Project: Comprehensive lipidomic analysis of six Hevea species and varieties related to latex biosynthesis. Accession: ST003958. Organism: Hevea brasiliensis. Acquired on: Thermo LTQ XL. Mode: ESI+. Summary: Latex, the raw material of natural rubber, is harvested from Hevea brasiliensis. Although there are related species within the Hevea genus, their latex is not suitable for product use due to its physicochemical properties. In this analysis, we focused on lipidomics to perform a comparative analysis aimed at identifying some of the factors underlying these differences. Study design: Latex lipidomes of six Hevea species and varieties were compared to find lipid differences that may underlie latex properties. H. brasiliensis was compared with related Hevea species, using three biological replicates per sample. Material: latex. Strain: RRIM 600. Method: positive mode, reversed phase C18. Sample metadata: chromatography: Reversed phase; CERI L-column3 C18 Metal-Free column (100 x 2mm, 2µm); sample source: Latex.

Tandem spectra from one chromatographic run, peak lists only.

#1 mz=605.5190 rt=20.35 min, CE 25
top (>50%): m/z 603.5339
high (15-50%): m/z 106.8591	109.1000	131.0662	158.8542	161.0717	203.7600	322.1908	391.2716	551.5253

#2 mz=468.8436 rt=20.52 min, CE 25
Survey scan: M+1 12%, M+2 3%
top (>50%): m/z 102.9819	107.1030	109.9912	109.9961	167.9077	223.0842	316.7316	403.8886

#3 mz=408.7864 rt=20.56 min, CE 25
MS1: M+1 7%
top (>50%): m/z 127.1276	165.1841	165.1922	188.1269	196.9751	277.9943	397.7894

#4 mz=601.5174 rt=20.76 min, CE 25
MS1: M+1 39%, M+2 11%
top (>50%): m/z 601.5186
low (<4%): m/z 154.8902	263.2390	279.9998	383.1142	409.8926	486.7211	524.2565	550.8673	599.5670

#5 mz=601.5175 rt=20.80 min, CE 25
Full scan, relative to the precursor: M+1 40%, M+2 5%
top (>50%): m/z 601.5185
low (<4%): m/z 106.9596	109.1028	197.9208	251.1655	306.7342	374.8369	417.1740	429.1812	577.4720

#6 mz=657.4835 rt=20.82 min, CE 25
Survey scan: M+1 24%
top (>50%): m/z 182.9865	196.0994	264.1941	285.1922	294.8394	304.8479	657.4875
high (15-50%): m/z 108.9759	160.8187	420.2153

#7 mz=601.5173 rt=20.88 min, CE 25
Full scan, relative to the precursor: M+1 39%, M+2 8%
top (>50%): m/z 601.5178
mid (4-15%): m/z 210.2044	248.0031	265.2543	304.7518	334.3728	345.1151	428.1081	459.9007

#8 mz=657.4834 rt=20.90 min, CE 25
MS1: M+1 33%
top (>50%): m/z 657.4837
high (15-50%): m/z 183.9627	247.8668	324.3433

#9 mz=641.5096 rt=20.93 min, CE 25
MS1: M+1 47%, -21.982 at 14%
top (>50%): m/z 641.5097
low (<4%): m/z 117.7925	125.2068	185.3334	205.4794	287.0768	330.5881	370.5638	432.5913

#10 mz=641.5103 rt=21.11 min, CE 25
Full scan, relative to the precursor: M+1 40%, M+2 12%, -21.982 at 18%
top (>50%): m/z 641.5096
mid (4-15%): m/z 105.0763	135.8719	142.9813	191.2177	240.0310	325.7466	516.7623	560.0170	569.4727

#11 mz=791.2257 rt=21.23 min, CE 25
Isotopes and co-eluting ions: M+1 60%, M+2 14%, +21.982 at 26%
top (>50%): m/z 121.0280	791.2247
high (15-50%): m/z 213.0535	789.1985
mid (4-15%): m/z 174.8473	315.1929	608.9706	685.9854	711.2344	783.0325

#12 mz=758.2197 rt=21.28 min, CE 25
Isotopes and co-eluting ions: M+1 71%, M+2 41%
top (>50%): m/z 299.0607	483.3695
high (15-50%): m/z 125.0540	231.2052	280.0885	341.1068	360.0936	429.0859	669.6287	758.2255

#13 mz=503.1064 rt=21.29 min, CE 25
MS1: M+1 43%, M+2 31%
top (>50%): m/z 299.0593
high (15-50%): m/z 106.9655	167.0542	187.1829	246.8780	247.9812	304.7214	415.0320

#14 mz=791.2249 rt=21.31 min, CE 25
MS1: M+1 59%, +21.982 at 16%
top (>50%): m/z 121.0276	791.2243
high (15-50%): m/z 213.0552
mid (4-15%): m/z 186.0359	297.2484	470.1210	490.6959	690.1365	739.7816	789.2111

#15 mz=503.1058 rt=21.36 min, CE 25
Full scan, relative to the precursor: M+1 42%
top (>50%): m/z 277.0777	299.0616	415.0324	425.0741	450.1704
high (15-50%): m/z 147.0034	204.0912	208.7926	243.9615	247.8494

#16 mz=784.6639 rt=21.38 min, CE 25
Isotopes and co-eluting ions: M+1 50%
top (>50%): m/z 100.9099	106.8542	139.0508	141.0686	243.9244	353.0948	550.2274	665.7592	666.8071	782.8417

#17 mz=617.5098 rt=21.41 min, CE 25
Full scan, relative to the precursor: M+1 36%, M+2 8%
top (>50%): m/z 617.5096
low (<4%): m/z 136.1792	145.1760	170.0272	237.2663	286.7763	314.7426	342.4069	403.2483	409.0356

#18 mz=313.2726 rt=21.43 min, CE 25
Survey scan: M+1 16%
top (>50%): m/z 313.2732
mid (4-15%): m/z 106.2780
low (<4%): m/z 105.4478	110.1906	138.4610	139.2976	155.8419	180.5241	215.6047	234.5834

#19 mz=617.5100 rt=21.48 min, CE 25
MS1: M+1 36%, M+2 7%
top (>50%): m/z 617.5099
low (<4%): m/z 140.9270	182.9563	327.3550

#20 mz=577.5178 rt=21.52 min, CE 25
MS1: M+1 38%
top (>50%): m/z 577.5178
mid (4-15%): m/z 144.8127	210.1843	256.9100	257.1403	310.7356	346.7190	389.7573	492.8866	533.0795

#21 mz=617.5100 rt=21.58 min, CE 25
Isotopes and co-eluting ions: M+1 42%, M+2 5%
top (>50%): m/z 617.5093
mid (4-15%): m/z 217.2267	465.6663
low (<4%): m/z 109.0593	147.1551	149.9755	220.2146	397.9432	575.6335

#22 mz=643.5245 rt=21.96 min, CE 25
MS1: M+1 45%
top (>50%): m/z 643.5248
low (<4%): m/z 110.9583	194.9610	537.4231

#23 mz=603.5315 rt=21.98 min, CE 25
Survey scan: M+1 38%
top (>50%): m/z 603.5313
mid (4-15%): m/z 173.0310	362.8279	392.0940	424.6608	443.9735	497.6923	508.2662	520.0228	601.5228

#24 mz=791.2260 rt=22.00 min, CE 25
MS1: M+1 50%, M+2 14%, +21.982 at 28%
top (>50%): m/z 121.0276	791.2228
high (15-50%): m/z 213.0540	697.1763	789.2031
mid (4-15%): m/z 267.8601	294.1286	378.4016	381.2830	683.7858

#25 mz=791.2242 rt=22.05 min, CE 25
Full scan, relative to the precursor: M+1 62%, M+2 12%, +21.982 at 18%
top (>50%): m/z 121.0275	791.2231
high (15-50%): m/z 213.0536	789.2063
mid (4-15%): m/z 145.9943	191.8268	193.7740	266.2066	619.8929	714.4623

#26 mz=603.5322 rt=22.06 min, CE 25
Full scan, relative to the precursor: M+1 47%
top (>50%): m/z 603.5330
high (15-50%): m/z 530.5248	601.5216
mid (4-15%): m/z 123.0986	166.1086	307.0341	328.1767	412.1290

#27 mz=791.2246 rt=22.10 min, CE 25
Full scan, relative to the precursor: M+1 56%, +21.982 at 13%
top (>50%): m/z 121.0277	213.0538	791.2229
high (15-50%): m/z 789.2104
mid (4-15%): m/z 137.8986	269.0957	567.8436	590.2615	594.6602	713.2284

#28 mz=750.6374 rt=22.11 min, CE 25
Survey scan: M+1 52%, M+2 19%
top (>50%): m/z 100.1319	171.0927	174.0571	218.2054	223.0743	237.0902	474.4851	571.7918	593.3172

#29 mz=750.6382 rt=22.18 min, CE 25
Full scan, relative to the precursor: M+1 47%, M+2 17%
top (>50%): m/z 109.1006	162.1837	209.9465	241.9353	279.2006	365.6656	400.9713	614.1378	630.9329	646.6207

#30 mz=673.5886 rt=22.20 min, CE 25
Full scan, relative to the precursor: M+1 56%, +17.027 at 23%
top (>50%): m/z 673.5889
high (15-50%): m/z 125.0485	550.3209	630.2696	653.6251	671.6248
mid (4-15%): m/z 101.9499	149.0391	199.8065	395.3142
